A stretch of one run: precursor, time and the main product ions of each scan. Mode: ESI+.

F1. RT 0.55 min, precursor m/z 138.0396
56.9651(60)
62.9820(5)
81.0699(5)
84.9597(100)
90.9476(9)
93.0699(4)
102.9702(22)
104.9922(11)
109.0650(4)
110.0604(4)
115.0240(16)
121.0284(6)
128.9507(5)
133.0346(42)

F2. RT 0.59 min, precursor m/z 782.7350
80.9478(80)
82.9448(28)
90.9766(38)
96.9218(82)
98.9189(30)
112.8957(79)
114.8929(31)
206.8935(35)
208.8904(43)
216.9224(100)
218.9194(53)
226.9513(20)
256.8205(28)
266.8494(34)

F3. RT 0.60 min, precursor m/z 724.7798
80.9478(49)
82.9447(14)
96.9218(50)
98.9189(27)
112.8957(100)
114.8930(40)
196.8647(12)
198.8615(19)
254.8223(16)
256.8204(33)
258.8169(16)
302.8292(12)
304.8256(11)
318.8022(14)

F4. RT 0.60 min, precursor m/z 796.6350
80.9478(16)
96.9217(100)
98.9189(24)
112.8957(11)
196.8644(7)
198.8615(5)
212.8389(9)
214.8358(6)
254.8235(11)
256.8204(13)
270.7973(18)
272.7943(18)
274.7914(5)
388.7106(6)

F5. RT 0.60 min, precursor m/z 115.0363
58.0655(43)
64.9904(8)
71.0785(7)
87.0916(20)
115.0366(100)

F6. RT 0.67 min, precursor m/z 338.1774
95.1246(4)
142.9482(21)
156.0771(9)
244.9504(95)
245.9524(29)
246.9515(100)
256.9393(22)
257.9566(7)
302.1213(6)
320.1325(10)

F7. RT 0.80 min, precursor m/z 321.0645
149.0122(4)
154.9818(4)
172.9522(4)
199.0079(13)
211.0077(15)
222.0133(6)
223.0116(8)
228.0226(3)
228.9797(73)
229.0180(100)
241.0223(4)
246.9874(34)
247.0294(3)

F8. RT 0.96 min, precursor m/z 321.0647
199.0075(13)
211.0076(15)
228.0222(4)
228.9769(32)
229.0182(100)
246.9802(30)

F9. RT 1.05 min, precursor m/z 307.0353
135.0231(5)
153.0338(3)
173.0391(7)
209.0597(100)
214.9628(12)
214.9923(7)
232.9730(13)

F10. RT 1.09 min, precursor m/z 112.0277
56.9650(17)
57.0338(3)
75.0096(17)
84.0149(100)
90.0149(7)
93.0202(80)
99.0202(3)

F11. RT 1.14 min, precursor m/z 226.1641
109.0403(5)
152.9863(11)
164.9844(12)
179.0022(7)
184.9476(100)
197.0122(21)
207.0551(20)
223.0752(13)

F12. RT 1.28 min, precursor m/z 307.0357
135.0238(8)
173.0385(5)
209.0599(100)
214.9626(13)
214.9963(5)
232.9733(11)
233.0001(4)

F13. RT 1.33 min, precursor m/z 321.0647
199.0076(15)
211.0078(16)
228.0213(3)
228.9701(26)
229.0182(100)
246.9786(40)
247.0752(5)

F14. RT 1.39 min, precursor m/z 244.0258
158.9811(4)
164.9845(11)
202.9997(14)
214.9397(3)
221.0104(100)
244.0261(4)

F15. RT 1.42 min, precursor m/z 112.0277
56.9650(18)
57.0338(4)
75.0097(19)
84.0149(100)
90.0149(6)
93.0202(83)
99.0202(4)

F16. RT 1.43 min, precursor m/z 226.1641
63.0285(7)
130.1301(8)
143.9203(10)
152.9866(13)
164.9846(15)
184.9478(100)
197.0124(18)
203.8993(9)
209.0125(9)
223.0758(68)
224.0778(10)

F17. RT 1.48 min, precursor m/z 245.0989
146.9735(1)
149.0122(1)
158.9808(1)
164.9845(12)
170.9137(3)
188.9244(10)
196.9295(5)
202.9702(1)
203.0009(4)
214.9400(15)
221.0105(23)
222.0130(5)
245.0993(100)

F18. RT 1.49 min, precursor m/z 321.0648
149.0124(9)
199.0074(15)
211.0071(17)
228.0219(3)
228.9720(24)
229.0184(100)
246.9785(44)
247.0754(4)

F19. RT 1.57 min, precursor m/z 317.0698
163.0275(8)
168.9974(3)
187.0078(10)
199.0082(3)
213.0233(8)
219.0540(40)
237.0640(37)
243.0340(100)
269.0484(6)
317.0706(60)

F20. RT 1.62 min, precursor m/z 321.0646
149.0126(5)
173.0390(11)
187.0533(3)
199.0083(18)
209.0604(3)
211.0075(14)
217.0657(4)
228.9693(16)
229.0184(100)
229.0654(5)
235.0762(5)
246.9792(22)
247.0747(5)
291.1027(3)

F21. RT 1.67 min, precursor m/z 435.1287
219.0537(88)
237.0642(100)
255.0302(96)
260.0805(3)
399.1552(14)

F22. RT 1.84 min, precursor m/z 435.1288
219.0537(94)
237.0642(100)
255.0303(92)
273.0413(4)
399.1533(6)

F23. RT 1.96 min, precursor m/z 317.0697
187.0080(11)
213.0237(4)
219.0540(20)
225.0231(10)
237.0640(22)
242.0390(5)
243.0340(100)
317.0706(37)

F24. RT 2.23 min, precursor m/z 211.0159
88.9684(4)
111.9844(8)
113.9637(6)
135.0229(9)
136.0267(8)
146.9738(94)
164.9844(25)
169.9898(100)
174.0426(7)
188.0001(10)

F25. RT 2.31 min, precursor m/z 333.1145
101.0595(1)
115.0366(2)
152.0705(2)
157.1333(3)
241.0455(2)
241.0682(45)
286.0747(1)
315.1314(2)
333.1142(100)

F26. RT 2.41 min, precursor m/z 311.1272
135.0231(4)
149.0391(9)
163.0548(6)
181.0649(4)
182.9508(4)
218.9947(4)
219.0810(4)
237.0911(100)
275.0208(12)
311.1268(14)

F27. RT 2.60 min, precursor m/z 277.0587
174.1489(21)
185.0118(17)
203.0225(100)
221.0330(54)
226.0389(5)
235.1687(7)
277.0584(15)

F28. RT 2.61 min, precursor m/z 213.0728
56.9651(7)
112.9909(14)
130.9582(4)
131.0015(53)
131.9298(18)
147.9445(6)
148.9434(3)
148.9685(5)
149.0121(100)
149.9403(32)
166.0499(5)
167.0227(21)
172.0280(5)
213.0730(19)

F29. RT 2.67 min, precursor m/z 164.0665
82.0137(20)
100.0242(100)
105.0334(11)
115.0865(34)
118.0349(32)
121.9578(19)
123.0399(9)
123.9547(13)
131.0015(7)
132.0502(5)
139.9811(4)
141.0511(5)
145.0075(6)
149.0121(17)

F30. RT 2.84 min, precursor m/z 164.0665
82.0138(20)
100.0243(100)
105.0334(13)
115.0866(40)
118.0349(34)
121.9577(17)
123.0400(10)
123.9548(12)
131.0014(8)
132.0493(6)
141.0512(4)
145.0076(5)
149.0121(20)
164.0697(6)

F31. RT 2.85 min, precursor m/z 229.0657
113.9637(24)
131.9740(11)
135.0231(11)
154.9816(33)
155.0296(17)
164.9845(100)
172.9922(16)
173.0391(14)
180.9973(12)
188.0004(37)
199.0079(57)
205.9879(10)
209.0599(100)
211.0079(20)

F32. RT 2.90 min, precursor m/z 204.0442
83.0855(7)
111.0806(3)
121.9578(11)
133.0076(4)
139.9817(4)
145.0075(33)
151.0182(10)
163.0179(100)
175.1525(3)
181.0286(46)

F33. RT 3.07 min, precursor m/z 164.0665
82.0137(18)
100.0243(100)
105.0334(10)
115.0865(17)
118.0348(33)
121.9578(14)
123.0400(10)
123.9547(10)
131.0013(3)
139.9817(3)
141.0510(4)
145.0076(3)
149.0122(10)
164.0683(3)

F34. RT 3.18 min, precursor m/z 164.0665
82.0138(19)
100.0243(100)
105.0334(9)
115.0866(18)
118.0348(35)
121.9579(14)
123.0401(12)
123.9547(8)
139.9814(3)
141.0504(5)
145.0076(4)
149.0121(9)
164.0694(5)

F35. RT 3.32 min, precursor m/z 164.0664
82.0137(19)
100.0242(100)
105.0334(9)
115.0865(20)
118.0348(34)
121.9577(12)
123.0401(11)
123.9547(9)
131.0014(4)
139.9819(3)
141.0508(4)
149.0120(9)
164.0702(21)

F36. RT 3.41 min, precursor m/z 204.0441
121.9579(17)
133.0073(4)
139.9819(5)
145.0075(33)
151.0182(9)
163.0179(100)
181.0286(48)

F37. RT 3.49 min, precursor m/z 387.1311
177.0918(3)
213.0435(15)
231.0539(100)
249.0642(56)
254.0686(10)
272.0784(3)
289.1132(6)
387.1312(4)

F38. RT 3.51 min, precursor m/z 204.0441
121.9577(15)
133.0073(4)
139.9819(4)
145.0076(31)
151.0181(9)
162.0308(3)
163.0179(100)
181.0286(46)
186.0342(3)

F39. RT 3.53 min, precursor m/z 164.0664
82.0137(18)
100.0242(100)
105.0335(8)
115.0866(20)
118.0348(33)
121.9577(10)
123.0400(12)
123.9547(8)
131.0014(4)
132.0493(3)
139.9822(3)
141.0509(5)
149.0121(10)
164.0698(10)

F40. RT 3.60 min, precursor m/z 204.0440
121.9578(16)
133.0076(5)
139.9819(6)
145.0074(34)
151.0180(8)
162.0306(3)
163.0178(100)
181.0285(44)

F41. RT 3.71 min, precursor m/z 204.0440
121.9578(19)
133.0076(5)
139.9682(3)
139.9819(6)
145.0075(38)
151.0180(9)
162.0304(4)
163.0179(100)
181.0284(49)
186.0340(3)

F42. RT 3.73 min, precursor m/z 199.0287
74.0963(15)
97.0075(10)
100.0755(5)
106.9919(56)
115.9641(10)
125.0024(100)
125.0597(3)
126.9549(3)
128.9506(4)
130.0074(6)
133.9742(4)
148.0185(5)
158.0028(86)
176.0133(35)

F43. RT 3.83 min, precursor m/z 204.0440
121.9577(17)
133.0076(5)
139.9818(5)
145.0074(38)
151.0180(7)
162.0311(3)
163.0178(100)
181.0285(46)
186.0342(3)

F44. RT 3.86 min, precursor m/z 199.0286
74.0963(13)
78.9970(3)
97.0076(10)
100.0757(4)
106.9919(49)
115.9641(10)
125.0024(100)
128.9505(6)
130.0078(4)
148.0184(5)
158.0028(81)
176.0132(33)

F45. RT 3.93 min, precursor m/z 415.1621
227.0594(10)
245.0694(100)
263.0800(73)
268.0853(7)
286.0963(5)
415.1636(8)

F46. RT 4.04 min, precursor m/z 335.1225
69.0700(82)
97.0649(27)
140.0701(8)
150.0548(100)
166.0499(17)
174.1273(6)
190.1227(6)
202.1227(15)
218.1173(55)
228.1018(22)
246.1127(36)
289.1188(13)
299.1023(14)
317.1123(27)

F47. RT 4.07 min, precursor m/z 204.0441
121.9578(19)
133.0075(4)
139.9818(5)
145.0075(33)
151.0180(9)
163.0178(100)
181.0285(47)
186.0343(3)

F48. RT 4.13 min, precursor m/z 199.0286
74.0964(13)
97.0078(8)
100.0758(4)
106.9919(54)
107.0855(3)
115.9641(11)
125.0025(100)
128.9507(4)
130.0079(3)
133.9745(3)
135.1168(4)
148.0183(7)
158.0028(88)
176.0133(29)

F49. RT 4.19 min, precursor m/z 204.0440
121.9578(24)
133.0074(4)
139.9692(3)
139.9817(5)
145.0075(33)
151.0182(8)
163.0179(100)
181.0285(47)

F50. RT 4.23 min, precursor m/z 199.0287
74.0964(10)
78.9969(4)
97.0075(11)
100.0755(5)
106.9919(49)
115.9641(13)
125.0024(100)
128.9507(5)
148.0184(7)
158.0028(83)
176.0133(28)

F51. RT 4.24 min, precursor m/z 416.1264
301.0646(70)
315.0798(9)
319.0753(4)
324.0797(9)
327.0802(100)
339.0801(60)
356.1044(20)
357.1003(22)

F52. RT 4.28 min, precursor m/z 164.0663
82.0137(20)
100.0242(100)
105.0333(8)
115.0865(21)
118.0348(34)
121.9578(9)
123.0401(14)
123.9547(6)
131.0014(4)
136.0757(3)
141.0508(5)
149.0121(11)
164.0700(4)

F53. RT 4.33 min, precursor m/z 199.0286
74.0964(9)
97.0075(9)
100.0755(4)
106.9919(49)
115.9640(13)
125.0025(100)
128.9508(4)
130.0079(5)
148.0184(6)
158.0029(82)
176.0134(32)

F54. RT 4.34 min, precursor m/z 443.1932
241.0739(10)
259.0851(100)
277.0956(82)
282.1015(7)
298.2365(12)
300.1120(5)
318.0960(12)
443.1943(4)

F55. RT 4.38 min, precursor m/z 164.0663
82.0137(18)
100.0243(100)
105.0335(6)
115.0866(26)
118.0348(37)
121.9579(8)
123.0401(15)
123.9548(6)
131.0015(5)
132.0492(4)
141.0508(6)
149.0121(14)

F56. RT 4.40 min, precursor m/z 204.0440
121.9578(26)
133.0077(4)
139.9695(4)
139.9814(6)
145.0076(35)
151.0182(9)
162.0304(4)
163.0179(100)
181.0286(46)
186.0342(3)

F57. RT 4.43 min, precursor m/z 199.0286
74.0964(12)
78.9969(3)
97.0076(10)
100.0757(3)
106.9919(52)
115.9640(14)
125.0025(100)
128.9507(4)
130.0079(4)
133.9748(3)
148.0186(8)
158.0028(88)
176.0133(31)

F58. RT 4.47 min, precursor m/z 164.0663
82.0138(20)
100.0243(100)
105.0335(6)
115.0866(26)
118.0349(34)
121.9578(8)
123.0402(15)
123.9548(7)
131.0016(6)
132.0493(4)
141.0509(6)
149.0122(12)

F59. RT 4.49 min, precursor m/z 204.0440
121.9578(26)
133.0075(5)
139.9689(5)
139.9817(5)
145.0075(30)
149.0116(4)
151.0181(8)
162.0308(3)
163.0178(100)
181.0286(46)

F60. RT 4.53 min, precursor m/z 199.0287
74.0965(10)
97.0076(9)
100.0758(3)
106.9919(53)
115.9641(14)
125.0025(100)
128.9510(4)
130.0077(4)
133.9752(4)
148.0184(6)
158.0029(82)
176.0133(29)

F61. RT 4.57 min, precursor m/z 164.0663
82.0137(18)
100.0242(100)
105.0335(7)
115.0865(13)
118.0348(33)
121.9578(8)
123.0400(14)
123.9546(5)
131.0016(3)
141.0507(5)
149.0121(7)

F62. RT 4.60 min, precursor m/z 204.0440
121.9578(36)
133.0075(6)
139.9684(6)
139.9818(5)
145.0074(36)
151.0179(8)
162.0310(5)
163.0177(100)
181.0285(45)
186.0338(4)
192.1164(5)

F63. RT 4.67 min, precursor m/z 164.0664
82.0137(18)
100.0242(100)
105.0335(6)
115.0865(26)
118.0348(39)
121.9578(8)
123.0402(15)
123.9547(6)
131.0013(4)
132.0493(3)
141.0508(6)
149.0120(13)

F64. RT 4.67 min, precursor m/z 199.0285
74.0964(10)
78.9971(3)
97.0075(8)
100.0755(3)
106.9919(53)
115.9641(18)
125.0025(100)
128.9505(5)
130.0077(5)
133.9753(4)
148.0183(7)
158.0028(80)
176.0133(31)

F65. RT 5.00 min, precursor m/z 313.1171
81.0699(4)
84.9598(11)
95.0855(9)
199.0391(30)
217.0496(100)
235.0600(10)
240.0658(5)
249.1844(11)
267.1956(15)
276.2026(4)

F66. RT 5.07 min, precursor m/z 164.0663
82.0137(19)
100.0242(100)
105.0335(6)
115.0866(30)
118.0348(33)
121.9578(7)
123.0400(13)
123.9548(5)
131.0016(6)
132.0493(5)
141.0507(6)
149.0120(16)

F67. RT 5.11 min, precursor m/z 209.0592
84.9597(100)
102.9703(17)
123.0233(13)
125.9536(6)
125.9862(32)
133.0074(5)
135.0231(43)
143.9968(30)
149.0599(5)
153.0337(16)
161.0392(5)
173.0388(24)
191.0490(6)
209.0599(63)

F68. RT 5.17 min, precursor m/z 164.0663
82.0137(19)
100.0243(100)
105.0335(6)
115.0866(23)
118.0348(33)
121.9579(6)
123.0401(15)
123.9548(5)
131.0015(5)
132.0493(4)
141.0508(6)
149.0122(12)

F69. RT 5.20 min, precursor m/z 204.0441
121.9578(48)
133.0075(6)
139.9685(7)
139.9803(4)
144.0821(4)
145.0075(36)
151.0182(9)
162.0308(6)
163.0176(100)
181.0285(45)
192.1162(12)

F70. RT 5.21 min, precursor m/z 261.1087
57.0702(4)
113.0707(9)
116.0704(10)
149.0126(8)
172.9526(10)
173.0222(6)
179.8938(4)
186.9868(5)
195.9693(5)
223.0488(5)
248.7323(5)
261.1091(100)

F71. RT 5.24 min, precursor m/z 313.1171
84.9596(13)
199.0388(30)
217.0495(100)
235.0597(11)
240.0664(8)

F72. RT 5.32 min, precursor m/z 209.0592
84.9597(100)
102.9702(15)
117.9593(5)
123.0233(14)
125.9537(5)
125.9862(34)
133.0074(5)
135.0231(53)
143.9967(28)
153.0337(20)
161.0387(7)
173.0389(28)
191.0492(7)
209.0599(69)

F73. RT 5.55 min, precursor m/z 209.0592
84.9596(100)
102.9701(15)
117.9594(6)
120.9807(4)
123.0230(9)
125.9536(5)
125.9861(31)
135.0231(34)
143.9966(31)
153.0336(13)
161.0388(6)
173.0388(18)
191.0490(3)
209.0598(48)

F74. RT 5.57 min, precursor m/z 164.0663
82.0137(20)
100.0242(100)
105.0335(7)
115.0866(15)
118.0348(32)
121.9578(5)
123.0402(15)
131.0015(4)
141.0508(5)
149.0121(8)

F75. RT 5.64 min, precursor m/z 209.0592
84.9597(100)
102.9702(16)
117.9595(8)
120.9809(4)
123.0233(8)
125.9538(4)
125.9862(30)
135.0231(31)
143.9966(27)
153.0338(12)
161.0384(4)
167.0129(4)
173.0389(19)
209.0599(48)

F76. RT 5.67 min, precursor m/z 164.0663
82.0137(19)
100.0243(100)
105.0335(5)
115.0866(15)
118.0348(36)
121.9579(6)
123.0402(16)
123.9547(5)
131.0015(3)
141.0507(6)
149.0120(7)

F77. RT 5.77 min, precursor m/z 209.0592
84.9596(100)
102.9701(15)
117.9594(8)
120.9808(4)
123.0232(8)
125.9536(4)
125.9862(31)
135.0231(28)
143.9966(28)
153.0337(8)
167.0120(4)
173.0387(15)
191.0496(3)
209.0597(37)

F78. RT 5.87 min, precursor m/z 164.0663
82.0137(19)
100.0243(100)
105.0334(5)
115.0866(28)
118.0348(34)
121.9578(5)
123.0402(17)
123.9548(3)
131.0016(5)
132.0494(4)
141.0507(5)
149.0121(13)

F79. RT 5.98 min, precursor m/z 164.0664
82.0137(21)
100.0242(100)
105.0334(6)
115.0865(21)
118.0348(32)
121.9577(5)
123.0401(16)
131.0014(4)
132.0492(3)
141.0506(6)
149.0120(10)

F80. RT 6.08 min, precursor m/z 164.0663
82.0138(19)
100.0243(100)
105.0334(5)
115.0866(17)
118.0349(32)
121.9578(5)
123.0401(16)
123.9547(4)
131.0015(4)
141.0507(6)
149.0121(8)

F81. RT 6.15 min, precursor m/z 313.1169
57.0701(4)
76.0394(5)
84.9596(15)
189.0546(4)
199.0388(36)
217.0494(100)
226.2537(9)
235.0607(9)
240.0658(11)
272.2579(47)
277.2160(5)
295.2248(4)

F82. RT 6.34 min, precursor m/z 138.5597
55.9347(5)
56.9651(100)
84.0150(6)
97.9912(11)
104.0360(6)
112.9910(3)
113.0415(7)
121.0393(6)
128.9508(7)
131.0015(4)

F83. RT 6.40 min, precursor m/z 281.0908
84.9596(16)
135.0803(5)
199.0387(42)
217.0493(100)
235.0598(10)
240.0652(13)

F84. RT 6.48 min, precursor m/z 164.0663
82.0137(20)
100.0243(100)
105.0335(5)
115.0866(18)
118.0348(35)
121.9577(4)
123.0402(18)
123.9547(4)
131.0016(4)
141.0507(7)
149.0121(9)

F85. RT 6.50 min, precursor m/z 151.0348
87.0039(13)
88.0042(40)
96.0205(9)
97.0096(28)
100.0242(35)
105.0032(8)
108.0561(42)
111.0201(45)
113.0709(38)
115.9642(9)
118.0350(9)
119.0635(100)
128.0191(45)
133.9745(9)

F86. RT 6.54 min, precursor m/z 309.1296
115.0870(4)
137.0685(15)
202.8954(19)
220.9058(69)
221.9064(23)
238.9168(14)
239.9172(5)
243.9203(4)
264.1651(3)
309.1306(100)

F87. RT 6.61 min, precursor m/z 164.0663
82.0138(21)
100.0243(100)
105.0335(6)
115.0866(16)
118.0349(34)
121.9577(4)
123.0402(17)
131.0014(3)
141.0508(7)
149.0122(7)

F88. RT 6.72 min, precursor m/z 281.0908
84.9597(16)
189.0546(4)
199.0388(37)
217.0494(100)
235.0600(11)
240.0652(13)

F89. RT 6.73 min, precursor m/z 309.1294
95.0859(3)
113.0712(3)
121.1013(2)
137.0687(12)
153.0362(2)
202.8955(22)
203.8953(4)
220.9059(60)
221.9066(14)
225.9117(3)
238.9160(10)
243.9208(3)
309.1308(100)

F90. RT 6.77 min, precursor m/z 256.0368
113.0709(100)
132.9025(6)
170.0248(23)
171.0212(95)
187.0163(60)
189.0319(58)
191.0432(9)
205.0269(20)
209.0536(14)
212.0480(7)
214.0136(7)
214.9741(9)
215.0114(55)
233.0218(39)

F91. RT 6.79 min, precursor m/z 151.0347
87.0042(12)
88.0042(52)
97.0094(39)
100.0243(29)
105.0259(7)
108.0563(37)
111.0202(63)
113.0708(36)
115.9641(19)
118.0348(8)
119.0634(100)
128.0191(34)
133.9744(11)
138.9798(11)

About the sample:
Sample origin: Ceratotherium simum
MS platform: Q Exactive
Preparation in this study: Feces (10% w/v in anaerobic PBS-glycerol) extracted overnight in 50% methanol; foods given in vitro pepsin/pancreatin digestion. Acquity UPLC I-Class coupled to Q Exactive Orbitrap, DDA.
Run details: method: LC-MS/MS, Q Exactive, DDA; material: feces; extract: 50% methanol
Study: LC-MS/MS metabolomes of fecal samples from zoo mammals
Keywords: Feces
